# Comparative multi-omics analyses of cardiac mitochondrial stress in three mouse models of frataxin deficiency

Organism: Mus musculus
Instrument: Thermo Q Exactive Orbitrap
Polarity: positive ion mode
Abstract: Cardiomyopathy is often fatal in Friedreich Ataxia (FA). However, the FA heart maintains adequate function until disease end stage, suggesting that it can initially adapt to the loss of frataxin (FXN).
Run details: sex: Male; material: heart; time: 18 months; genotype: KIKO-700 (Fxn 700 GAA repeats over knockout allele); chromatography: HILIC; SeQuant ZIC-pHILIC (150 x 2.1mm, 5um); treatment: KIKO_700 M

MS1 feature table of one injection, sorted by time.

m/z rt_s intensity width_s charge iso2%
238.036 486 4.0e4 24 - -
148.097 487 2.7e5 17 1 -
160.133 487 9.9e4 19 - -
277.015 487 9.2e4 23 - -
383.011 487 7.9e4 20 - -
257.074 487 5.8e4 21 - -
323.003 487 4.3e4 19 - -
339.133 487 4.1e4 12 - -
153.102 487 3.6e4 63 - -
305.163 487 2.6e4 15 - -
282.026 487 2.6e4 16 - -
120.102 488 2.7e5 15 - -
131.082 488 1.3e5 74 - -
190.108 488 8.5e4 97 - -
353.051 488 6.1e4 21 - -
252.066 488 4.7e4 17 - -
238.987 488 4.3e4 43 - -
112.087 488 3.7e4 44 - -
182.118 489 2.3e5 39 1 -
135.003 489 1.4e5 22 - -
230.034 489 4.5e4 17 - -
217.119 489 4.2e4 14 - -
211.039 489 4.0e4 16 - -
158.118 489 3.9e4 79 - -
172.133 489 3.6e4 44 - -
140.069 489 2.8e4 17 - -
136.039 489 2.7e4 82 - -
166.108 491 2.7e5 16 1 -
147.077 491 3.5e4 56 - -
172.116 491 2.8e4 65 - -
165.102 491 2.8e4 81 - -
187.108 493 1.2e5 16 - -
212.128 493 9.5e4 30 - -
171.077 493 9.0e4 15 - -
103.087 493 6.7e4 62 - -
344.985 493 3.0e4 35 - -
216.123 494 9.0e4 16 - -
165.114 494 5.9e4 80 - -
156.138 494 3.6e4 80 - -
114.070 494 2.7e4 7 - -
184.064 496 3.0e5 15 - -
192.123 496 2.2e5 14 - -
265.059 496 6.0e4 12 - -
206.046 496 5.5e4 16 - -
249.082 496 4.4e4 11 - -
227.223 496 4.2e4 70 - -
229.174 496 3.2e4 14 - -
134.071 496 2.9e4 86 - -
127.062 496 2.8e4 77 - -
246.095 497 8.4e4 15 - -
241.103 499 1.6e5 14 - -
279.063 499 1.3e5 12 - -
263.085 499 1.3e5 14 - -
320.040 499 5.6e4 14 - -
116.065 499 5.5e4 10 - -
162.050 499 5.1e4 14 - -
304.062 499 5.0e4 14 - -
118.090 499 4.5e4 14 - -
291.069 499 3.9e4 20 - -
145.097 499 3.4e4 86 - -
257.081 501 9.4e4 12 1 -
151.097 501 9.0e4 103 - -
189.073 501 7.0e4 11 - -
252.083 501 4.5e4 11 - -
119.016 501 3.1e4 10 - -
119.083 501 2.8e4 16 - -
153.139 501 2.7e4 87 - -
192.074 502 3.0e5 11 1 -
104.992 502 1.7e5 91 - -
215.223 502 1.4e5 75 - -
203.223 502 1.4e5 32 - -
214.057 502 7.1e4 16 - -
158.165 502 6.7e4 64 - -
268.061 502 5.2e4 12 - -
242.152 502 4.8e4 17 - -
201.124 502 3.9e4 48 - -
213.124 502 3.7e4 70 - -
177.066 502 3.5e4 65 - -
129.139 502 3.1e4 66 - -
380.048 502 3.0e4 12 - -
245.149 502 2.9e4 16 - -
277.089 503 1.1e5 10 - -
186.087 503 7.7e4 10 - -
139.123 503 7.4e4 101 - -
186.995 503 3.8e4 22 - -
250.051 503 3.6e4 14 - -
263.137 503 2.9e4 10 - -
334.105 503 2.7e4 6 - -
132.077 503 2.5e4 30 - -
146.165 504 2.5e5 74 - -
322.055 504 2.5e5 11 1 -
70.065 504 2.0e5 14 - -
205.119 504 1.6e5 11 - -
174.149 504 8.9e4 10 - -
299.119 504 6.4e4 12 - -
286.033 504 6.3e4 14 - -
117.068 504 5.6e4 11 - -
118.082 504 5.4e4 11 - -
198.087 504 5.3e4 9 - -
171.090 504 5.2e4 12 - -
176.165 504 4.3e4 16 - -
312.123 504 3.9e4 9 - -
141.005 504 3.2e4 79 - -
183.033 504 3.0e4 69 - -
255.065 506 3.2e5 15 1 -
164.092 506 8.7e4 14 - -
214.039 506 7.5e4 14 - -
261.070 506 7.1e4 15 - -
181.020 506 5.2e4 5 - -
328.063 506 4.9e4 14 - -
114.062 506 3.1e4 55 - -
318.024 506 3.0e4 15 - -
392.149 506 2.8e4 10 - -
219.098 507 1.9e5 11 - -
277.047 507 1.0e5 15 - -
116.067 507 9.6e4 6 - -
241.079 507 8.2e4 11 - -
347.108 507 6.6e4 14 - -
423.094 507 5.5e4 15 - -
215.158 507 4.9e4 112 - -
391.058 507 3.8e4 9 - -
198.061 507 3.6e4 11 - -
153.041 507 3.2e4 15 - -
141.102 507 3.2e4 69 - -
231.171 507 3.0e4 14 - -
174.076 507 3.0e4 95 - -
407.116 507 2.9e4 15 - -
299.066 507 2.6e4 9 - -
239.088 508 1.8e5 15 1 16
104.103 508 1.5e5 16 - -
157.097 508 8.4e4 19 - -
258.040 508 8.1e4 11 - -
186.185 508 4.6e4 78 - -
149.023 508 4.2e4 26 - -
164.136 508 3.9e4 72 - -
242.062 508 3.2e4 12 - -
348.070 508 3.1e4 39 - -
181.097 508 2.9e4 70 - -
220.043 508 2.9e4 10 - -
140.071 508 2.9e4 22 - -
760.220 508 2.6e4 16 - -
122.547 509 8.0e4 14 - -
175.108 509 5.4e4 19 - -
182.026 509 5.0e4 116 - -
181.015 509 4.5e4 19 - -
102.034 509 4.4e4 17 - -
157.061 509 3.8e4 9 - -
688.156 509 3.7e4 14 - -
262.128 509 3.3e4 12 - -
178.036 509 3.0e4 9 - -
139.998 509 2.8e4 40 - -
105.104 511 1.4e5 16 - -
280.139 511 9.4e4 14 - -
229.177 511 6.6e4 12 - -
190.050 511 4.3e4 39 - -
114.070 511 2.5e4 16 - -
208.075 512 2.8e5 168 - -
185.022 512 1.6e5 136 - -
239.106 512 9.5e4 12 - -
317.085 512 4.0e4 14 - -
229.114 512 3.1e4 9 - -
209.052 513 1.3e5 25 - -
147.048 513 6.0e4 14 - -
252.108 513 4.1e4 19 - -
226.033 513 3.8e4 16 - -
200.997 513 3.6e4 24 - -
175.023 513 3.3e4 10 - -
295.045 513 2.7e4 12 - -
202.056 513 2.7e4 72 - -
229.132 514 8.4e4 11 - -
310.071 514 7.9e4 10 - -
229.180 514 6.4e4 14 - -
249.109 514 5.9e4 10 - -
229.192 514 5.3e4 16 - -
240.066 514 5.2e4 85 - -
229.118 514 5.1e4 9 - -
201.027 514 4.7e4 40 - -
243.184 514 4.0e4 12 - -
324.087 514 3.7e4 5 - -
245.043 514 3.5e4 82 - -
104.119 514 3.0e4 14 - -
251.044 514 2.9e4 6 - -
235.066 514 2.9e4 11 - -
186.043 514 2.8e4 30 - -
229.123 514 2.7e4 6 - -
324.042 514 2.7e4 14 - -
332.254 516 2.4e5 20 - -
104.103 516 2.2e5 16 - -
199.001 516 9.5e4 53 - -
294.001 516 8.4e4 10 - -
253.067 516 8.2e4 10 - -
270.202 516 6.8e4 12 - -
161.071 516 4.6e4 93 - -
148.114 516 4.6e4 16 - -
258.992 516 4.0e4 9 - -
267.111 516 3.8e4 15 - -
260.044 516 3.6e4 35 - -
83.058 516 3.5e4 40 - -
275.049 516 3.3e4 7 - -
126.091 516 3.2e4 41 - -
368.150 516 2.8e4 6 - -
207.078 517 2.0e5 135 - -
142.086 517 1.1e5 19 - -
164.074 517 1.0e5 15 - -
294.094 517 8.8e4 10 - -
313.045 517 5.6e4 9 - -
291.026 517 5.2e4 11 - -
223.042 517 5.0e4 14 - -
265.052 517 4.4e4 19 - -
335.028 517 3.2e4 7 - -
259.190 517 3.1e4 76 - -
267.137 517 3.0e4 12 - -
174.014 517 2.9e4 6 - -
133.076 517 2.8e4 12 - -
128.046 517 2.6e4 14 - -
212.986 517 2.5e4 11 - -
166.052 518 3.6e5 172 - -
184.003 518 1.7e5 22 - -
269.044 518 1.1e5 12 - -
98.975 518 6.7e4 85 - -
158.013 518 5.2e4 88 - -
263.031 518 5.1e4 14 - -
218.103 518 4.1e4 85 - -
268.980 518 3.5e4 16 - -
196.035 518 3.5e4 14 - -
198.168 518 3.4e4 9 - -
242.115 518 3.4e4 10 - -
138.049 518 2.9e4 19 - -
97.991 518 2.7e4 20 - -
197.009 518 2.7e4 7 - -
140.046 518 2.7e4 16 - -
325.038 518 2.7e4 9 - -
193.002 518 2.6e4 7 - -
199.039 519 2.4e5 134 - -
229.139 519 2.4e5 14 1 -
124.076 519 2.3e5 17 - -
323.040 519 1.5e5 22 - -
229.174 519 1.3e5 14 - -
180.978 519 8.5e4 83 - -
224.088 519 8.4e4 45 - -
183.025 519 5.3e4 87 - -
218.034 519 5.0e4 41 - -
382.969 519 4.8e4 11 - -
341.992 519 4.6e4 7 - -
168.025 519 4.4e4 15 - -
107.070 519 4.1e4 7 - -
307.063 519 4.1e4 20 - -
208.025 519 3.9e4 27 - -
404.993 519 3.4e4 12 - -
333.062 519 3.3e4 9 - -
158.996 519 3.2e4 6 - -
316.025 519 3.1e4 7 - -
147.092 519 3.0e4 9 - -
178.086 519 2.9e4 17 - -
125.083 519 2.7e4 6 - -
378.979 519 2.6e4 7 - -
183.062 521 2.2e5 136 - -
184.046 521 1.7e5 47 - -
339.018 521 1.6e5 29 - -
239.019 521 1.1e5 24 - -
226.048 521 9.5e4 108 - -
190.144 521 9.0e4 12 - -
379.994 521 7.7e4 15 - -
197.059 521 7.6e4 7 - -
304.008 521 5.9e4 19 - -
265.956 521 5.7e4 22 - -
325.019 521 5.6e4 5 - -
223.052 521 5.0e4 39 - -
179.054 521 4.3e4 41 - -
83.063 521 3.6e4 14 - -
156.102 521 3.5e4 12 - -
282.014 521 3.2e4 17 - -
193.144 521 2.9e4 11 - -
224.979 522 8.7e4 21 - -
146.019 522 7.6e4 35 - -
168.077 522 5.1e4 15 - -
684.202 522 4.6e4 12 - -
237.978 522 2.6e4 14 - -
297.007 523 9.2e4 20 - -
297.991 523 7.9e4 34 - -
266.006 523 7.9e4 25 - -
254.996 523 6.2e4 21 - -
322.006 523 5.8e4 14 - -
204.995 523 4.9e4 88 - -
340.997 523 4.7e4 12 - -
126.022 523 4.7e4 20 - -
373.322 523 4.0e4 86 - -
160.125 524 2.6e5 16 - -
281.030 524 1.5e5 22 - -
364.017 524 9.1e4 17 - -
329.007 524 8.6e4 6 - -
148.994 524 7.9e4 27 - -
369.213 524 5.7e4 15 - -
338.967 524 5.5e4 5 - -
759.221 524 5.3e4 6 - -
610.184 524 3.8e4 12 - -
206.028 525 2.0e5 34 - -
390.260 525 1.8e5 7 - -
107.967 525 1.6e5 29 - -
163.141 525 4.2e4 11 - -
189.123 527 8.7e4 10 - -
388.280 527 8.3e4 5 - -
179.995 527 6.9e4 63 - -
150.091 527 3.0e4 10 - -
84.057 528 9.7e4 5 - -
168.052 528 5.9e4 15 - -
140.071 528 3.0e4 16 - -
161.130 529 3.0e5 17 - -
103.039 529 1.4e5 11 - -
144.065 529 1.4e5 14 - -
115.087 529 1.3e5 162 - -
200.069 529 1.1e5 14 - -
149.071 529 7.8e4 10 - -
319.259 530 1.8e5 10 - -
285.130 530 1.4e5 14 - -
244.103 530 1.0e5 11 - -
345.200 530 9.3e4 6 - -
162.614 530 8.1e4 11 - -
135.055 530 6.4e4 10 - -
182.115 532 2.7e5 12 - -
102.091 532 1.5e5 25 - -
260.081 532 1.2e5 12 - -
119.061 532 3.9e4 14 - -
85.028 532 3.9e4 11 - -
251.124 532 3.5e4 12 - -
115.095 533 9.4e4 12 - -
166.047 533 3.6e4 11 - -
101.060 533 3.5e4 15 - -
307.223 534 1.2e5 10 - -
286.032 534 7.2e4 7 - -
263.233 535 2.8e5 10 - -
180.159 535 1.0e5 10 - -
98.975 535 7.0e4 14 - -
176.129 535 3.8e4 10 - -
212.128 537 1.4e5 16 - -
221.186 537 9.3e4 7 - -
343.234 537 8.9e4 14 - -
384.055 537 8.3e4 6 - -
407.128 537 4.5e4 15 - -
422.180 537 3.8e4 6 - -
105.104 538 3.2e5 9 - -
74.096 538 3.0e5 78 - -
165.054 538 2.2e5 20 - -
270.202 538 1.3e5 6 - -
245.181 538 1.3e5 7 - -
228.232 538 9.3e4 11 - -
154.050 538 7.3e4 63 - -
162.140 539 1.6e5 6 - -
462.176 539 1.6e5 15 - -
162.098 539 1.2e5 27 - -
123.044 539 1.1e5 9 - -
162.157 539 8.0e4 9 - -
460.041 539 5.3e4 31 - -
206.070 540 3.0e5 24 - -
232.170 540 1.0e5 7 - -
226.045 540 1.0e5 11 - -
142.123 540 6.3e4 10 - -
262.030 540 4.1e4 19 - -
267.122 542 1.8e5 20 - -
266.126 542 1.4e5 21 - -
341.102 542 1.3e5 14 - -
157.097 542 8.7e4 21 - -
347.106 542 4.3e4 10 - -
136.076 543 2.5e5 17 - -
144.102 543 1.9e5 14 - -
124.024 543 1.8e5 30 - -
446.198 543 1.3e5 12 - -
207.081 543 1.0e5 9 - -
87.044 543 9.7e4 16 - -
117.102 543 7.5e4 52 - -
426.079 543 3.9e4 11 - -
98.060 543 3.4e4 34 - -
265.112 544 2.6e5 14 - -
264.050 544 2.1e5 27 - -
499.112 544 1.4e5 12 - -
423.114 544 1.3e5 16 - -
363.092 544 9.6e4 19 - -
110.060 544 8.9e4 49 - -
568.420 544 8.8e4 10 - -
247.096 544 7.3e4 14 - -
217.987 544 4.3e4 10 - -
291.172 544 3.1e4 7 - -
342.032 544 3.0e4 19 - -
97.991 544 2.7e4 10 - -
245.098 545 3.4e5 21 - -
278.008 545 1.7e5 30 - -
86.060 545 1.5e5 59 - -
272.126 545 1.4e5 16 - -
259.013 545 1.3e5 5 - -
128.143 545 1.3e5 89 - -
139.087 545 1.0e5 24 - -
200.059 545 1.0e5 5 - -
283.058 545 9.1e4 16 - -
384.043 545 9.0e4 30 - -
229.028 545 8.5e4 6 - -
72.081 545 7.8e4 9 - -
253.963 545 7.3e4 10 - -
118.065 545 7.3e4 14 - -
379.069 545 7.1e4 7 - -
119.049 545 6.7e4 17 - -
